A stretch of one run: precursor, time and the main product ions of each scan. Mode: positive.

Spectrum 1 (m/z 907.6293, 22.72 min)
m/z, rel. int.
90.976, 2
158.963, 1
226.951, 1
362.926, 2
430.912, 1
907.629, 100

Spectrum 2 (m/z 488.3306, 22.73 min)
m/z, rel. int.
487.359, 10
488.330, 100

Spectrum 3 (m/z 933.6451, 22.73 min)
m/z, rel. int.
931.639, 3
933.645, 100

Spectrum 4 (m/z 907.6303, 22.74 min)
m/z, rel. int.
90.976, 6
158.964, 2
226.950, 5
294.937, 1
362.925, 5
430.914, 5
498.903, 1
595.326, 1
907.629, 100

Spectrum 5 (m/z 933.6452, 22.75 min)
m/z, rel. int.
90.977, 3
226.952, 4
932.144, 2
933.645, 100

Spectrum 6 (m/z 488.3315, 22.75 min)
m/z, rel. int.
487.358, 13
488.331, 100

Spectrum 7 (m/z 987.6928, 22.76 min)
m/z, rel. int.
90.976, 4
158.964, 4
226.950, 6
987.691, 100

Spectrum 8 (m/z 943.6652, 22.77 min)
m/z, rel. int.
90.976, 7
129.987, 5
158.964, 3
226.951, 5
265.962, 6
362.924, 3
401.936, 3
430.912, 4
469.923, 4
943.666, 100

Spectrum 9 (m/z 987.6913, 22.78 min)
m/z, rel. int.
90.976, 4
158.964, 4
226.952, 6
987.691, 100

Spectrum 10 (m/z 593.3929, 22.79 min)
m/z, rel. int.
593.393, 100

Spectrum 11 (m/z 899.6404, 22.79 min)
m/z, rel. int.
226.951, 5
265.963, 3
339.328, 2
899.640, 100

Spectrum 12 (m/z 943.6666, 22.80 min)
m/z, rel. int.
90.977, 13
129.987, 8
158.963, 7
226.952, 9
265.962, 6
362.925, 6
401.938, 6
430.913, 5
469.924, 6
943.666, 100

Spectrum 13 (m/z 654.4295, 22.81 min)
m/z, rel. int.
90.977, 4
226.951, 9
265.964, 4
654.429, 100

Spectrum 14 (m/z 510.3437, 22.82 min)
m/z, rel. int.
85.997, 2
129.988, 2
265.961, 3
304.972, 2
508.331, 2
510.344, 100

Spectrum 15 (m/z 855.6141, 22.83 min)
m/z, rel. int.
90.977, 6
129.987, 3
158.963, 4
226.951, 9
242.926, 3
265.962, 3
362.925, 3
855.615, 100

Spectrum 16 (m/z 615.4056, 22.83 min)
m/z, rel. int.
615.407, 100

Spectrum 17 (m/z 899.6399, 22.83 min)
m/z, rel. int.
90.977, 7
226.952, 5
265.963, 9
899.640, 100

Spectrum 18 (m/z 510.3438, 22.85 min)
m/z, rel. int.
85.997, 1
129.987, 2
265.961, 2
304.972, 1
508.333, 1
510.343, 100

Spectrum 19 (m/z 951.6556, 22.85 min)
m/z, rel. int.
90.977, 3
226.950, 2
639.351, 2
951.655, 100

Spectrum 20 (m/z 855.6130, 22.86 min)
m/z, rel. int.
90.977, 8
158.964, 5
226.951, 14
265.961, 6
855.613, 100

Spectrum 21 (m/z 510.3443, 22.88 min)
m/z, rel. int.
129.988, 1
265.962, 2
304.973, 2
508.329, 1
510.344, 100

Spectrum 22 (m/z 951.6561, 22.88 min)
m/z, rel. int.
90.977, 1
226.952, 2
639.354, 2
951.657, 100

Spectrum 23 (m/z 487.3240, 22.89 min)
m/z, rel. int.
226.952, 3
487.323, 100

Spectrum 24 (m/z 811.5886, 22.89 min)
m/z, rel. int.
90.977, 15
129.988, 11
158.963, 5
226.951, 30
265.962, 32
401.938, 11
469.923, 8
811.589, 100

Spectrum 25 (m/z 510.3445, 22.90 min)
m/z, rel. int.
129.987, 1
265.962, 2
510.344, 100

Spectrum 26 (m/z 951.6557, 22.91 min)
m/z, rel. int.
90.977, 2
129.987, 2
226.952, 3
639.356, 3
838.573, 2
951.657, 100

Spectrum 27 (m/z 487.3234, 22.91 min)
m/z, rel. int.
487.323, 100
487.360, 38

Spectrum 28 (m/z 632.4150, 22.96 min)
m/z, rel. int.
90.977, 22
226.951, 51
294.939, 4
362.926, 14
430.915, 4
630.411, 6
630.913, 3
632.417, 100

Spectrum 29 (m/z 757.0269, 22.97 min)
m/z, rel. int.
721.475, 5
757.029, 100

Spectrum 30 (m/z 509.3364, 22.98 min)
m/z, rel. int.
129.987, 5
265.962, 4
304.973, 4
507.328, 14
509.336, 100

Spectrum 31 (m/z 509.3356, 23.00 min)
m/z, rel. int.
85.998, 2
129.987, 3
265.962, 3
304.974, 3
507.327, 5
509.335, 100

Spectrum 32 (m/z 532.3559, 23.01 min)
m/z, rel. int.
226.951, 2
532.356, 100

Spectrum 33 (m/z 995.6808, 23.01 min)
m/z, rel. int.
226.951, 4
995.682, 100

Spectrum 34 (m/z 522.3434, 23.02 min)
m/z, rel. int.
521.415, 3
522.344, 100

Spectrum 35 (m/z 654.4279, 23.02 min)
m/z, rel. int.
226.951, 5
652.425, 8
652.926, 6
654.429, 100

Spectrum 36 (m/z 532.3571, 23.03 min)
m/z, rel. int.
90.977, 1
226.950, 3
532.356, 100

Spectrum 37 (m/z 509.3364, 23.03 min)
m/z, rel. int.
265.963, 3
304.973, 1
507.328, 4
509.336, 100

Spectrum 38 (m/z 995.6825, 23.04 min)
m/z, rel. int.
90.977, 4
226.950, 5
995.684, 100

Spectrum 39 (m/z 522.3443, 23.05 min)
m/z, rel. int.
522.344, 100

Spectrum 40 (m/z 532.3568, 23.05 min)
m/z, rel. int.
90.976, 2
226.951, 3
530.378, 1
532.356, 100

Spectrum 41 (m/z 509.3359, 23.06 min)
m/z, rel. int.
129.987, 3
265.962, 3
304.973, 3
507.327, 6
509.335, 100

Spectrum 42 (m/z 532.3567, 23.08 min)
m/z, rel. int.
90.976, 2
158.964, 1
226.951, 3
530.378, 2
532.356, 100

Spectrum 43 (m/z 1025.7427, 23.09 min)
m/z, rel. int.
90.977, 5
129.987, 4
158.963, 3
226.952, 5
265.961, 3
1023.728, 33
1025.742, 100

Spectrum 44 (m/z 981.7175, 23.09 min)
m/z, rel. int.
90.976, 5
129.987, 4
226.951, 5
265.961, 3
401.936, 3
979.702, 22
981.716, 100

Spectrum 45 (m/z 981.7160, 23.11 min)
m/z, rel. int.
90.976, 3
129.987, 3
158.963, 4
226.951, 6
265.962, 5
362.925, 3
979.702, 34
981.716, 100

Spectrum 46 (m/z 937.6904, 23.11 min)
m/z, rel. int.
90.977, 9
226.950, 11
265.962, 5
430.913, 4
935.676, 17
937.691, 100

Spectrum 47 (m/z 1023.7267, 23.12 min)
m/z, rel. int.
90.976, 6
129.988, 4
226.950, 7
1023.730, 100

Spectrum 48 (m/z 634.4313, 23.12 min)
m/z, rel. int.
90.977, 34
158.964, 5
226.951, 69
227.954, 2
294.938, 6
362.926, 19
430.912, 5
632.416, 4
632.921, 3
634.432, 100

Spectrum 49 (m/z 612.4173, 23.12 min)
m/z, rel. int.
611.412, 42
611.915, 30
612.419, 100

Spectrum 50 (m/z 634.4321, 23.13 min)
m/z, rel. int.
90.977, 26
158.964, 5
226.952, 65
227.956, 3
294.939, 7
362.926, 18
430.913, 3
632.418, 3
632.920, 3
634.432, 100

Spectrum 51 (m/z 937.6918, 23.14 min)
m/z, rel. int.
226.951, 8
265.961, 4
362.927, 3
935.679, 42
937.692, 100

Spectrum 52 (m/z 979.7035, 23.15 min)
m/z, rel. int.
90.977, 7
129.988, 5
226.952, 10
977.684, 6
979.703, 100

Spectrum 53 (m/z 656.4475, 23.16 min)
m/z, rel. int.
90.977, 2
226.951, 2
265.963, 2
589.398, 2
623.411, 2
654.428, 2
654.932, 3
656.445, 100

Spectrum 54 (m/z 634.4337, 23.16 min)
m/z, rel. int.
90.977, 22
158.965, 7
226.951, 63
294.939, 5
362.926, 13
430.913, 4
634.432, 100

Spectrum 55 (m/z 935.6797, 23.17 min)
m/z, rel. int.
933.661, 5
935.676, 100

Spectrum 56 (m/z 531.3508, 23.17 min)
m/z, rel. int.
226.951, 4
531.349, 100

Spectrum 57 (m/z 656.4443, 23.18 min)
m/z, rel. int.
654.429, 2
654.929, 2
656.445, 100

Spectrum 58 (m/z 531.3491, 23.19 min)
m/z, rel. int.
226.952, 2
531.349, 100

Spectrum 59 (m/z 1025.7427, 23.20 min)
m/z, rel. int.
90.977, 3
226.951, 2
1023.729, 44
1025.744, 100

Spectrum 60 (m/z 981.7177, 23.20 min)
m/z, rel. int.
90.976, 2
129.987, 3
226.950, 3
265.961, 2
535.296, 2
979.703, 40
981.718, 100

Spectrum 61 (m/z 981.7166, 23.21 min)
m/z, rel. int.
90.976, 2
129.987, 2
226.951, 2
265.963, 1
979.701, 35
981.717, 100

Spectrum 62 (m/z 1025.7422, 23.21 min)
m/z, rel. int.
90.976, 2
226.951, 3
1023.729, 40
1025.743, 100

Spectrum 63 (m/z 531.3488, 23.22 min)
m/z, rel. int.
90.976, 2
158.963, 2
226.950, 3
531.349, 100

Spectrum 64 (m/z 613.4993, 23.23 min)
m/z, rel. int.
611.412, 24
611.914, 18
613.499, 100

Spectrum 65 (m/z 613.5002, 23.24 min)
m/z, rel. int.
611.411, 21
611.914, 26
613.499, 100

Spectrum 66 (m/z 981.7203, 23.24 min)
m/z, rel. int.
90.976, 4
129.986, 2
226.952, 3
265.963, 2
469.922, 2
979.703, 42
981.717, 100

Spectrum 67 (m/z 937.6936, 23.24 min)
m/z, rel. int.
90.976, 3
129.987, 2
158.964, 2
226.952, 4
265.961, 2
362.925, 2
935.675, 33
937.690, 100

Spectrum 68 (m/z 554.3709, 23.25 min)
m/z, rel. int.
552.390, 2
554.369, 100

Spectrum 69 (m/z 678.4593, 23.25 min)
m/z, rel. int.
611.412, 6
611.910, 5
612.419, 14
612.919, 8
613.418, 3
645.426, 2
676.944, 2
678.457, 100

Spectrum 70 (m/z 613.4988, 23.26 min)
m/z, rel. int.
226.951, 2
611.412, 15
611.912, 15
613.500, 100

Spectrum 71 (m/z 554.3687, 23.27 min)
m/z, rel. int.
226.950, 1
554.369, 100

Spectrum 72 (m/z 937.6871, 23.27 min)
m/z, rel. int.
90.977, 3
158.963, 2
226.951, 5
265.963, 3
362.924, 3
935.676, 48
937.691, 100

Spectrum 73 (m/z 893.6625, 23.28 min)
m/z, rel. int.
90.976, 3
129.987, 2
158.962, 2
226.950, 7
265.961, 4
430.910, 2
891.648, 30
893.664, 100

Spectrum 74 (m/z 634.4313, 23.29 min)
m/z, rel. int.
90.977, 9
158.964, 3
226.951, 30
227.954, 1
294.938, 3
362.926, 7
430.915, 2
632.416, 1
634.432, 100

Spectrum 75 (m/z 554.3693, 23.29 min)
m/z, rel. int.
552.389, 2
554.369, 100

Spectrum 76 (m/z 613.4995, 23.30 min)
m/z, rel. int.
547.432, 5
611.412, 20
611.913, 20
613.499, 100

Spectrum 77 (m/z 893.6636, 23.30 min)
m/z, rel. int.
90.976, 3
226.951, 9
265.963, 4
891.650, 39
893.665, 100

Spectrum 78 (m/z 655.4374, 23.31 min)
m/z, rel. int.
226.952, 2
621.422, 2
653.492, 2
655.437, 100

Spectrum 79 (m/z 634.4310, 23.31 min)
m/z, rel. int.
90.977, 9
158.964, 2
226.951, 21
227.955, 1
294.938, 2
362.925, 5
430.912, 2
634.432, 100

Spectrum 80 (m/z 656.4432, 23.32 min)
m/z, rel. int.
226.952, 1
654.432, 1
656.444, 100

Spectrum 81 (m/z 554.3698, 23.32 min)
m/z, rel. int.
226.952, 1
552.357, 1
552.391, 3
554.370, 100

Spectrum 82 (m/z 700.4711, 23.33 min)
m/z, rel. int.
90.977, 19
158.964, 3
226.951, 28
294.937, 4
362.926, 13
430.912, 8
633.423, 7
633.928, 6
634.432, 19
634.935, 11
635.437, 4
665.449, 2
698.455, 2
700.470, 100

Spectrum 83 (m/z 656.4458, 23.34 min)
m/z, rel. int.
129.988, 1
226.952, 1
265.962, 1
307.264, 1
654.431, 1
654.932, 1
656.446, 100

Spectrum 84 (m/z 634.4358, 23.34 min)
m/z, rel. int.
90.977, 12
158.964, 3
226.951, 28
294.938, 3
362.926, 8
430.914, 2
634.432, 100

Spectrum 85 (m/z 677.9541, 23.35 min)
m/z, rel. int.
643.436, 5
643.940, 2
676.444, 2
677.952, 100

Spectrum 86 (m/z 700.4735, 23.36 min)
m/z, rel. int.
90.977, 22
158.964, 10
226.951, 34
294.940, 6
362.927, 17
430.913, 10
633.425, 6
633.929, 5
634.434, 10
634.935, 6
635.437, 4
665.447, 3
665.948, 3
700.471, 100

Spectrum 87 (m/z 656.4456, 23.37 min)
m/z, rel. int.
226.952, 1
307.263, 1
309.278, 1
654.434, 1
656.445, 100

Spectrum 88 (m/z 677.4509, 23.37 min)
m/z, rel. int.
309.280, 3
612.419, 2
643.437, 2
677.451, 100

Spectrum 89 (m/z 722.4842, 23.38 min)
m/z, rel. int.
90.977, 3
226.950, 7
655.437, 7
655.941, 5
656.444, 22
656.947, 14
657.446, 4
689.450, 3
722.483, 100

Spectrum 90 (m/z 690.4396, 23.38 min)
m/z, rel. int.
90.976, 6
129.988, 5
226.951, 10
265.962, 5
655.439, 31
655.939, 20
656.445, 100
656.946, 74
657.449, 27
657.949, 8
687.963, 6

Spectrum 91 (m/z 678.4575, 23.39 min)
m/z, rel. int.
307.264, 1
309.277, 1
611.410, 1
612.419, 1
678.458, 100

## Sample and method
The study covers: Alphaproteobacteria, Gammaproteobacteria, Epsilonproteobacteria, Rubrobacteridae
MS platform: maXis
Study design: Sixty difficult-to-grow marine and terrestrial bacterial strains from four phyla were cultivated and their intracellular metabolomes profiled by LC-MS/MS. The aim was to compare metabolic potential across strains and phyla and pre-select promising producers of novel natural products. The design has one extract per strain and no treatment groups.
Method: C18 reversed phase, positive ESI, maXis QToF
Material: bacterial cells
Extract: acetone extract of biomass
Dataset: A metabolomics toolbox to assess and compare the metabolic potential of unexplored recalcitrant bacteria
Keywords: recalcitrant bacteria, marine bacteria, soil bacteria, novel bacteria species
Accession: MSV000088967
